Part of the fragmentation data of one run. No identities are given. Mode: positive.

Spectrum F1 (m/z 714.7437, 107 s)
mass INTENSITY
122.9245 100
190.9117 36
206.8855 27
242.9241 6
258.8989 69
274.8729 93
290.8461 12
326.8861 4
342.8607 5
394.8739 5
410.8478 7

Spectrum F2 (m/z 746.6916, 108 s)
mass INTENSITY
122.9245 63
190.9118 28
206.8855 53
258.8987 12
274.8729 100
290.8465 40
342.8614 6
358.8343 7
426.8203 5

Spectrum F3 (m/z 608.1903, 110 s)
mass INTENSITY
82.9412 4
134.0323 16
266.0743 100
334.1780 7
334.2169 7
365.1051 94
422.1284 4
436.2623 4

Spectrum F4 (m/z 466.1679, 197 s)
mass INTENSITY
82.9452 4
179.2184 3
198.0526 7
203.0523 47
258.0716 4
271.1865 5
286.1042 11
334.1430 8
334.1820 12
346.1250 14
360.1044 9
421.9139 6
462.3999 4
466.1678 100

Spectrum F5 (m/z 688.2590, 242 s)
mass INTENSITY
137.0594 20
154.0861 15
177.0545 100
201.0543 5
321.0967 4
325.1061 6
337.1061 6
339.1072 9

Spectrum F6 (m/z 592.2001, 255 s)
mass INTENSITY
169.0469 3
200.0316 4
268.0939 24
285.0936 4
347.0942 69
592.2001 100

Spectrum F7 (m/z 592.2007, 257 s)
mass INTENSITY
66.9673 3
200.0337 3
232.0697 3
244.9128 3
268.0926 15
310.8260 3
347.0940 43
351.1064 4
385.7409 3
430.1519 4
452.5177 3
592.2012 100

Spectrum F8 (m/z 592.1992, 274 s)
mass INTENSITY
163.0390 4
197.0448 4
261.2934 4
268.0940 41
345.0783 5
347.0943 88
592.1983 100

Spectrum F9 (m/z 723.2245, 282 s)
mass INTENSITY
63.0605 2
89.1021 2
132.9250 2
153.8869 2
175.0366 3
397.3350 3
399.1429 14
513.1343 14
527.1539 11
541.5591 3
723.2239 100

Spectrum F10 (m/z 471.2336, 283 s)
mass INTENSITY
177.0542 5
246.1121 100
453.2110 6

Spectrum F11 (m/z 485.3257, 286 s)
mass INTENSITY
95.0859 21
121.1011 14
123.0805 19
125.0962 19
147.1170 19
171.1163 20
335.2364 17
377.2466 34
391.2629 14
395.2580 37
431.2943 34
449.3036 80
467.3169 100
485.3235 91

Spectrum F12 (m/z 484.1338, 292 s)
mass INTENSITY
198.0523 19
203.0522 54
268.0940 15
448.1571 100
484.1336 41

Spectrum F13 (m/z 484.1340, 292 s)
mass INTENSITY
198.0523 19
203.0523 54
268.0938 16
448.1572 100
484.1328 41

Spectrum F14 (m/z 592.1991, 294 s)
mass INTENSITY
141.0522 3
169.0468 6
185.0419 3
216.0264 10
268.0938 10
285.0938 5
287.0734 3
329.0840 4
345.0784 4
347.0942 70
592.1989 100

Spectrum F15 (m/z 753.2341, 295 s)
mass INTENSITY
82.9326 4
137.0594 4
175.0367 8
177.0544 5
219.0625 10
223.9478 3
232.0700 10
334.1344 4
346.3287 4
347.0724 3
429.1518 10
513.1349 43
527.1528 43
753.2341 100

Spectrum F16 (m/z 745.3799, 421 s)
mass INTENSITY
115.0392 1
201.0390 2
219.0493 1
432.2982 1
642.3708 3
683.3747 4
685.3548 1
686.3600 16
701.3956 11
727.3683 5
745.3873 100

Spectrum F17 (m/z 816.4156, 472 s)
mass INTENSITY
183.0285 2
201.0390 2
262.2523 2
280.2628 2
618.5812 2
636.5912 15
654.6019 6
669.3972 1
713.3878 8
728.4299 2
757.3778 28
772.4241 9
816.4138 100

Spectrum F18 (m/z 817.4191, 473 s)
mass INTENSITY
183.0286 2
201.0390 2
280.2627 2
619.5833 2
636.5895 2
637.5948 12
655.6050 5
670.4034 1
714.3913 8
729.4384 1
757.3779 2
758.3810 26
773.4285 10
817.4178 100

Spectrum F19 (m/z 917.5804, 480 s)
mass INTENSITY
503.2433 21
521.2531 10
547.2347 8
551.2696 14
552.2794 20
565.2444 34
579.2610 65
580.2666 9
606.2452 14
607.2542 39
621.2338 13
639.2808 100
885.5500 36
917.5750 50

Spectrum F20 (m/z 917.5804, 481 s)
mass INTENSITY
503.2436 21
521.2542 14
547.2337 8
551.2732 9
552.2786 18
565.2441 32
579.2605 57
580.2682 10
606.2467 16
607.2545 38
621.2325 15
639.2809 100
885.5485 36
917.5726 45

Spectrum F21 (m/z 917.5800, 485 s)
mass INTENSITY
503.2432 22
521.2553 14
551.2689 12
552.2776 21
565.2440 36
579.2607 65
580.2693 10
606.2470 13
607.2544 43
621.2320 14
639.2806 100
799.5514 9
885.5502 35
917.5734 52

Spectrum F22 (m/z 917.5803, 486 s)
mass INTENSITY
503.2434 19
521.2545 13
551.2710 11
552.2784 18
565.2440 35
579.2603 61
580.2689 10
606.2474 12
607.2548 39
621.2324 15
639.2806 100
799.5495 8
885.5508 36
917.5709 50

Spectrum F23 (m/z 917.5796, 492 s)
mass INTENSITY
503.2435 17
521.2542 12
547.2357 8
551.2678 13
552.2778 19
565.2444 33
579.2606 57
606.2479 17
607.2541 34
621.2300 10
639.2814 100
799.5539 9
885.5515 37
917.5673 41

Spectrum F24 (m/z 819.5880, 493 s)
mass INTENSITY
146.9815 6
321.1431 11
421.2318 100
655.5413 16
819.5849 17

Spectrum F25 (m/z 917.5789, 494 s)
mass INTENSITY
503.2447 19
521.2524 13
547.2325 8
551.2668 14
552.2767 21
565.2429 38
579.2603 60
580.2693 10
606.2440 16
607.2542 38
639.2809 100
799.5528 9
885.5500 33
917.5662 46

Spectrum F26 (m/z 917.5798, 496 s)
mass INTENSITY
503.2435 20
521.2538 12
547.2343 10
551.2688 10
552.2773 23
565.2443 33
579.2605 67
580.2681 10
606.2451 13
607.2542 42
621.2333 9
639.2812 100
885.5506 36
917.5728 53

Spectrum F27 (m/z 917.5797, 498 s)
mass INTENSITY
503.2437 19
521.2556 13
551.2678 14
552.2773 21
565.2437 32
579.2603 62
580.2689 11
606.2463 15
607.2541 41
621.2313 9
639.2810 100
799.5525 11
885.5500 35
917.5690 50

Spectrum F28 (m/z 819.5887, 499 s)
mass INTENSITY
187.0365 13
295.1289 5
421.2320 7
639.5385 6
655.5414 100
801.5764 9
819.5833 100

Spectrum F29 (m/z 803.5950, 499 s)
mass INTENSITY
177.0882 4
187.0363 59
207.0986 3
639.5461 71
785.5828 3
803.5928 100

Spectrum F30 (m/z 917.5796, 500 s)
mass INTENSITY
503.2427 21
521.2534 9
547.2332 9
551.2698 15
552.2778 20
565.2432 32
579.2603 64
580.2672 8
606.2448 14
607.2550 41
621.2325 9
639.2808 100
885.5519 37
917.5678 56

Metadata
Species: Actaea racemosa
Mass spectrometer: Orbitrap Fusion
Sample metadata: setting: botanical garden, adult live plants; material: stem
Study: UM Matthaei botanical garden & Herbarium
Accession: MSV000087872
